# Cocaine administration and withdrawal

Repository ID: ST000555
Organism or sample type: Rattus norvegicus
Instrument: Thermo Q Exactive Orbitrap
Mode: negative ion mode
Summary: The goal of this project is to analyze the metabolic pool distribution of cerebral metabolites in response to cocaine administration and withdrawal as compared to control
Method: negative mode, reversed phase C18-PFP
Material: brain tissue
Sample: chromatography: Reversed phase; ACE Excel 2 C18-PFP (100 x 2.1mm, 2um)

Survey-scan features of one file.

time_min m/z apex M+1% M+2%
3.14 229.2 2.4e4 13 12
3.14 775.8 2.4e4 41 -
3.14 773.8 2.1e4 46 -
3.14 756.0 1.7e4 51 -
3.14 225.1 1.5e4 - -
3.14 771.8 1.2e4 45 -
3.14 750.0 1.0e4 - -
3.14 777.9 9.6e3 - -
3.14 770.0 9.4e3 - -
3.14 526.3 7.3e3 - -
3.14 632.8 7.1e3 38 -
3.14 368.4 6.8e3 - -
3.14 360.2 6.8e3 - -
3.14 871.6 6.0e3 79 -
3.14 468.4 6.0e3 - -
3.14 344.2 5.3e3 - -
3.14 369.3 5.2e3 34 -
3.15 793.8 1.6e4 48 -
3.15 792.9 1.2e4 - -
3.15 792.0 9.5e3 - -
3.15 630.9 8.2e3 - -
3.15 642.4 8.0e3 - -
3.15 414.2 6.8e3 - -
3.15 312.2 6.1e3 - -
3.15 518.1 5.2e3 - -
3.16 529.1 2.0e4 20 -
3.16 484.2 1.7e4 - -
3.16 751.1 1.3e4 - -
3.16 994.8 1.2e4 - -
3.16 527.0 8.7e3 - -
3.16 524.9 7.0e3 - -
3.16 859.3 5.8e3 - -
3.16 310.1 5.5e3 - -
3.16 343.2 5.3e3 - -
3.16 362.0 5.2e3 - -
3.16 328.0 9.1e3 - -
3.16 858.7 7.9e3 - -
3.17 325.9 8.7e3 - -
3.17 354.0 7.1e3 - -
3.18 605.1 5.6e3 - -
